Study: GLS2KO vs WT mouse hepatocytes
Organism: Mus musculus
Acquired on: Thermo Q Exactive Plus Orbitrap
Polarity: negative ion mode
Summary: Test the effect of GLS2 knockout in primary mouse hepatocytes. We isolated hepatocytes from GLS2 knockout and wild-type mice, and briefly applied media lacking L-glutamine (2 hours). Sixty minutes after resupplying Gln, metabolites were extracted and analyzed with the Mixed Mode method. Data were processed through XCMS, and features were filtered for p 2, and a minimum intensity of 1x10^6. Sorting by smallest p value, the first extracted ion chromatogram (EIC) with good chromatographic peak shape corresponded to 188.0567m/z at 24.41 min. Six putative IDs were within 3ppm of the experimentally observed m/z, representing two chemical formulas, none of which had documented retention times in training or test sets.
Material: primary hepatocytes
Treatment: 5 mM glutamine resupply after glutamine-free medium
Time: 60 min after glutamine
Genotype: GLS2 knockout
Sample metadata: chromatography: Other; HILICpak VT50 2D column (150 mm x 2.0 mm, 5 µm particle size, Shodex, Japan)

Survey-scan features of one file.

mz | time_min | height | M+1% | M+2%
132.9675 | 6.92 | 4.6e4 | - | -
70.8851 | 6.92 | 4.6e4 | - | -
104.8440 | 6.92 | 4.4e4 | - | -
82.9721 | 6.93 | 2.7e5 | - | -
336.7892 | 6.93 | 1.7e5 | - | -
72.9932 | 6.93 | 1.4e5 | - | -
88.0042 | 6.93 | 1.4e5 | - | -
188.0618 | 6.93 | 1.3e5 | - | -
144.0355 | 6.93 | 1.1e5 | - | -
102.0199 | 6.93 | 9.1e4 | - | -
129.0195 | 6.93 | 7.1e4 | - | -
76.0122 | 6.93 | 6.8e4 | - | -
229.1198 | 6.93 | 6.5e4 | - | -
126.8856 | 6.94 | 8.0e4 | - | -
127.2544 | 6.94 | 4.0e4 | - | -
394.7484 | 6.96 | 1.0e5 | - | -
338.7864 | 6.96 | 8.9e4 | - | -
173.0095 | 6.96 | 8.2e4 | - | -
454.7038 | 6.96 | 8.1e4 | - | -
334.7922 | 6.96 | 7.7e4 | - | -
126.8584 | 6.96 | 7.1e4 | - | -
452.7069 | 6.96 | 6.9e4 | - | -
282.8244 | 6.96 | 4.9e4 | - | -
456.7007 | 6.96 | 4.6e4 | - | -
912.3435 | 6.96 | 4.4e4 | - | -
392.7512 | 6.96 | 4.1e4 | - | -
512.6622 | 6.96 | 4.1e4 | - | -
127.6019 | 6.97 | 6.7e4 | - | -
126.9262 | 6.97 | 6.1e4 | - | -
126.2135 | 6.99 | 6.7e4 | - | -
280.8273 | 7.00 | 2.1e5 | - | -
184.8640 | 7.00 | 2.0e5 | - | -
114.9901 | 7.00 | 1.8e5 | - | -
113.1084 | 7.00 | 1.8e5 | - | -
164.8790 | 7.00 | 1.2e5 | - | -
142.0512 | 7.00 | 8.3e4 | - | -
396.7453 | 7.00 | 6.4e4 | - | -
188.0932 | 7.00 | 5.2e4 | - | -
218.9657 | 7.02 | 1.9e5 | - | -
223.0860 | 7.02 | 7.3e4 | - | -
412.8087 | 7.02 | 7.2e4 | - | -
348.8153 | 7.02 | 6.1e4 | - | -
126.5567 | 7.02 | 5.9e4 | - | -
145.0509 | 7.02 | 5.0e4 | - | -
464.7325 | 7.02 | 4.7e4 | - | -
222.8686 | 7.03 | 9.9e4 | - | -
100.9535 | 7.03 | 4.7e4 | - | -
522.6909 | 7.03 | 4.1e4 | - | -
74.9404 | 7.04 | 2.5e5 | - | -
354.8500 | 7.04 | 1.9e5 | - | -
172.9416 | 7.04 | 1.6e5 | - | -
346.8182 | 7.04 | 1.3e5 | - | -
290.8562 | 7.04 | 1.2e5 | - | -
344.8211 | 7.04 | 1.1e5 | - | -
404.7771 | 7.04 | 8.6e4 | - | -
126.9518 | 7.04 | 7.7e4 | - | -
220.9628 | 7.04 | 5.9e4 | - | -
462.7356 | 7.04 | 5.7e4 | - | -
402.7801 | 7.04 | 5.4e4 | - | -
126.8592 | 7.04 | 5.2e4 | - | -
530.7226 | 7.04 | 5.2e4 | - | -
406.7741 | 7.04 | 5.1e4 | - | -
474.7614 | 7.04 | 5.1e4 | - | -
470.7675 | 7.04 | 4.8e4 | - | -
200.9552 | 7.04 | 4.4e4 | - | -
150.0330 | 7.04 | 4.4e4 | - | -
598.7113 | 7.04 | 4.0e4 | - | -
356.8470 | 7.06 | 1.8e5 | - | -
123.9024 | 7.06 | 1.7e5 | - | -
355.9389 | 7.06 | 1.4e5 | - | -
414.8057 | 7.06 | 1.0e5 | - | -
472.7644 | 7.06 | 9.9e4 | - | -
550.7799 | 7.06 | 7.1e4 | - | -
125.9006 | 7.06 | 6.9e4 | - | -
232.8974 | 7.06 | 6.8e4 | - | -
532.7197 | 7.06 | 6.8e4 | - | -
480.7961 | 7.06 | 6.4e4 | - | -
540.7513 | 7.06 | 5.9e4 | - | -
548.7830 | 7.06 | 5.6e4 | - | -
358.8440 | 7.06 | 5.6e4 | - | -
125.8995 | 7.06 | 5.2e4 | - | -
608.7401 | 7.06 | 5.1e4 | - | -
542.7484 | 7.06 | 5.0e4 | - | -
416.8031 | 7.06 | 4.8e4 | - | -
600.7086 | 7.06 | 4.6e4 | - | -
588.6824 | 7.06 | 4.1e4 | - | -
666.6999 | 7.06 | 3.9e4 | - | -
538.7540 | 7.06 | 3.9e4 | - | -
127.6026 | 7.07 | 6.8e4 | - | -
254.8178 | 7.09 | 6.3e4 | - | -
102.8502 | 7.12 | 8.0e4 | - | -
103.0636 | 7.12 | 6.9e4 | - | -
93.0196 | 7.12 | 4.0e4 | - | -
298.8079 | 7.15 | 7.5e4 | - | -
626.8022 | 7.15 | 6.0e4 | 38 | 105
618.7709 | 7.15 | 5.5e4 | - | -
432.8664 | 7.16 | 2.6e5 | - | -
366.8759 | 7.16 | 2.5e5 | - | -
500.8535 | 7.16 | 1.8e5 | 9 | 70
124.0077 | 7.16 | 1.8e5 | - | -
434.8635 | 7.16 | 1.8e5 | - | -
422.8376 | 7.16 | 1.4e5 | - | -
424.8348 | 7.16 | 1.4e5 | - | -
568.8424 | 7.16 | 1.4e5 | - | -
490.8249 | 7.16 | 1.2e5 | - | -
558.8140 | 7.16 | 1.1e5 | - | -
492.8218 | 7.16 | 1.1e5 | - | -
636.8311 | 7.16 | 1.0e5 | - | -
560.8107 | 7.16 | 9.6e4 | - | -
570.8393 | 7.16 | 8.8e4 | - | -
482.7932 | 7.16 | 8.6e4 | - | -
300.8851 | 7.16 | 7.3e4 | - | -
638.8279 | 7.16 | 6.2e4 | - | -
126.0311 | 7.16 | 6.1e4 | - | -
686.7594 | 7.16 | 6.0e4 | - | -
112.8641 | 7.16 | 6.0e4 | - | -
696.7885 | 7.16 | 5.9e4 | - | -
706.8168 | 7.16 | 5.7e4 | - | -
185.9943 | 7.16 | 5.7e4 | - | -
616.7740 | 7.16 | 5.0e4 | - | -
69.0096 | 7.16 | 4.9e4 | - | -
426.8316 | 7.16 | 4.5e4 | - | -
676.7313 | 7.16 | 4.5e4 | - | -
620.7676 | 7.16 | 4.2e4 | - | -
752.7518 | 7.16 | 4.0e4 | - | -
694.7913 | 7.16 | 3.9e4 | 34 | -
113.1083 | 7.18 | 2.9e5 | - | -
112.9465 | 7.18 | 4.0e4 | 25 | -
69.0096 | 7.21 | 5.4e4 | - | -
444.8922 | 7.22 | 1.4e5 | - | -
772.8088 | 7.24 | 5.1e4 | 33 | 71
704.8201 | 7.25 | 7.5e4 | 31 | -
85.0045 | 7.27 | 7.7e4 | - | -
578.8710 | 7.28 | 2.2e5 | 10 | 36
113.0024 | 7.28 | 6.2e4 | - | -
646.8597 | 7.30 | 1.7e5 | 16 | -
714.8486 | 7.30 | 1.3e5 | 19 | -
512.8791 | 7.30 | 1.0e5 | 10 | -
782.8375 | 7.30 | 8.6e4 | 34 | -
181.9768 | 7.30 | 8.1e4 | - | -
112.9690 | 7.30 | 7.3e4 | - | -
318.9529 | 7.30 | 6.2e4 | - | -
316.7401 | 7.34 | 1.7e5 | - | -
318.7382 | 7.34 | 7.8e4 | - | -
648.8563 | 7.34 | 4.6e4 | - | -
112.8640 | 7.36 | 6.4e4 | - | -
113.0026 | 7.36 | 5.5e4 | - | -
249.9643 | 7.39 | 2.1e5 | - | -
112.9691 | 7.39 | 6.7e4 | - | -
112.9465 | 7.39 | 4.7e4 | - | -
113.1086 | 7.43 | 2.7e5 | - | -
126.7589 | 7.43 | 2.3e5 | - | -
850.8264 | 7.43 | 6.6e4 | - | -
753.8590 | 7.43 | 4.4e4 | 45 | -
264.0106 | 7.43 | 4.1e4 | - | -
196.0232 | 7.48 | 2.3e5 | - | -
126.7598 | 7.48 | 1.1e5 | - | -
101.0246 | 7.48 | 9.2e4 | - | -
127.0521 | 7.48 | 8.9e4 | - | -
250.9651 | 7.48 | 7.3e4 | - | -
69.0096 | 7.48 | 7.2e4 | - | -
84.9909 | 7.48 | 5.4e4 | - | -
112.4052 | 7.48 | 5.2e4 | - | -
113.5711 | 7.48 | 5.2e4 | - | -
331.9985 | 7.48 | 4.7e4 | - | -
317.9521 | 7.49 | 1.9e5 | - | -
112.9698 | 7.52 | 4.3e4 | - | -
112.9469 | 7.52 | 4.3e4 | - | -
758.8734 | 7.56 | 4.8e4 | 19 | -
114.9364 | 7.58 | 1.7e5 | - | -
656.8884 | 7.59 | 2.9e5 | - | -
860.8548 | 7.59 | 9.3e4 | 19 | -
127.0511 | 7.61 | 2.5e5 | - | -
724.8772 | 7.61 | 2.2e5 | 14 | 5
792.8660 | 7.61 | 1.5e5 | - | -
126.7601 | 7.61 | 5.9e4 | - | -
242.0651 | 7.61 | 5.3e4 | - | -
113.0251 | 7.61 | 4.1e4 | - | -
112.8636 | 7.64 | 1.5e5 | 5 | -
116.9347 | 7.64 | 8.4e4 | - | -
826.8593 | 7.64 | 3.9e4 | 10 | -
101.0246 | 7.70 | 8.2e4 | - | -
113.1093 | 7.73 | 1.2e5 | - | -
127.0521 | 7.73 | 9.7e4 | - | -
118.0512 | 7.76 | 5.7e4 | - | -
928.8403 | 7.76 | 4.9e4 | - | -
126.9247 | 7.79 | 4.0e4 | - | -
126.7591 | 7.81 | 2.2e5 | - | -
126.8858 | 7.81 | 5.3e4 | - | -
91.0039 | 7.83 | 2.7e5 | - | -
101.0246 | 7.83 | 1.3e5 | - | -
142.9964 | 7.83 | 1.3e5 | - | -
83.0253 | 7.83 | 9.4e4 | - | -
85.0045 | 7.83 | 9.2e4 | - | -
113.0023 | 7.83 | 7.7e4 | - | -
126.9252 | 7.83 | 7.6e4 | - | -
112.9690 | 7.83 | 4.9e4 | - | -
112.9687 | 7.83 | 4.1e4 | - | -
69.0096 | 7.84 | 7.7e4 | - | -
112.8629 | 7.89 | 1.5e5 | - | -
